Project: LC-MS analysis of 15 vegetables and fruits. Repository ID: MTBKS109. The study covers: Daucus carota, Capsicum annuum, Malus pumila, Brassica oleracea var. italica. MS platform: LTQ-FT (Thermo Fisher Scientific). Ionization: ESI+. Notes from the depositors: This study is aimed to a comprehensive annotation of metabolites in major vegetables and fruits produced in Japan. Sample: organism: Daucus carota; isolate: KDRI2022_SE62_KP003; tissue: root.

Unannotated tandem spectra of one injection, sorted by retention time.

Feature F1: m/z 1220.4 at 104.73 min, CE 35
695.8=100,1090.3=98,672.9=96,749.6=70,959.6=68,760.9=60,1204.4=57,990.0=45,495.3=41,846.6=36,481.1=36,899.6=34,1203.4=32,1189.6=30,861.7=29,1059.6=28,858.3=27,567.4=27,423.4=25,870.0=25,960.8=25,789.7=24

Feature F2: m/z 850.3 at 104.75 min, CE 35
833.7=100,807.6=56,443.4=34,617.2=31,475.8=31,788.6=31,791.4=30,543.8=30,403.2=29,784.6=29,721.5=28,607.2=28,761.7=28,749.4=26,703.7=26,411.3=25,573.2=24,342.8=24,763.3=23,714.0=23,569.1=23,547.6=22

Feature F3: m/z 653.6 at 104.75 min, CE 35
383.4=100,635.5=72,401.1=31,215.1=19,617.4=17,200.9=15,407.1=15,355.1=14,604.3=14,341.3=14,622.4=14,389.3=13,593.5=13,187.0=11,219.2=11,373.3=10,350.8=10,371.3=10,319.0=10,579.3=10,549.7=9,590.5=9

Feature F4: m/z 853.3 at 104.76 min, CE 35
834.6=100,739.7=68,836.0=58,315.4=58,725.8=51,665.3=48,835.3=47,795.7=45,757.7=45,749.9=42,630.2=37,627.4=35,786.6=34,771.6=34,816.1=32,785.3=32,789.7=31,794.3=31,735.5=30,803.3=30,593.3=29,807.9=29

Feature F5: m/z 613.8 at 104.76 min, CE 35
595.4=100,596.3=35,356.0=27,567.3=23,577.6=22,307.5=20,539.3=19,564.2=18,570.7=17,525.3=17,425.4=17,357.9=16,355.2=15,532.2=15,395.6=13,357.1=13,534.4=12,405.3=12,582.1=11,298.6=11,556.9=11,469.4=11

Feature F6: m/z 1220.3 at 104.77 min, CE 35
695.4=100,1204.4=72,979.1=58,550.7=51,896.6=50,895.7=46,1108.8=45,549.5=45,1203.7=40,949.8=35,1189.9=34,778.0=31,990.0=31,1177.6=29,696.4=26,1160.1=26,607.2=24,899.5=23,749.5=22,1091.6=22,750.6=21,927.3=20

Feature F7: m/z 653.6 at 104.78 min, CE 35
635.4=100,383.4=79,400.9=41,355.2=27,604.4=25,406.9=23,215.0=21,621.2=20,201.0=17,389.4=16,323.3=16,586.4=16,593.5=15,369.3=15,204.9=14,257.0=13,373.3=13,636.3=12,619.5=12,579.2=12,401.6=11,561.3=11

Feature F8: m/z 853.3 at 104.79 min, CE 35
785.6=100,765.6=93,834.5=86,507.3=81,771.3=79,835.3=71,351.2=67,403.1=63,671.5=60,445.2=57,725.3=57,736.9=55,672.7=51,791.0=50,619.6=49,609.5=48,565.4=47,661.1=47,674.5=45,702.1=43,335.8=43,689.9=43

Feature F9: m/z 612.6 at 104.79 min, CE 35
357.1=100,563.3=73,594.4=68,549.2=66,355.1=57,567.1=57,356.3=47,545.2=47,577.4=38,595.6=36,580.5=22,281.3=20,531.2=20,287.0=20,521.2=19,566.3=19,241.2=18,227.1=17,445.5=17,327.0=17,527.8=17,302.1=17

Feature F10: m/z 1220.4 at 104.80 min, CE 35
1089.7=100,591.2=86,1204.8=83,1186.6=78,1015.4=63,1203.9=60,909.5=57,1101.6=55,949.4=47,799.3=45,695.6=41,495.5=39,1091.7=39,950.6=38,581.0=36,877.9=31,1087.2=30,1191.2=28,1050.1=27,592.5=23,989.7=21,985.2=20

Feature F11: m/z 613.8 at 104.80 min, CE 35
595.3=100,596.3=78,532.1=42,356.9=40,307.3=39,564.4=31,577.3=31,355.9=30,567.3=29,546.1=28,358.2=28,578.2=27,355.1=27,555.6=25,513.9=24,486.3=21,335.2=21,221.2=20,525.4=20,568.3=19,512.2=18,581.5=18

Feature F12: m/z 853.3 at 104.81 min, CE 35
853.5=100,795.7=52,835.5=50,789.4=49,764.1=42,645.4=36,785.5=35,743.6=34,518.1=33,547.6=30,834.4=30,808.8=28,650.5=28,610.3=26,698.3=24,727.3=24,722.3=23,507.0=23,578.8=22,585.9=22,541.3=22,637.5=21
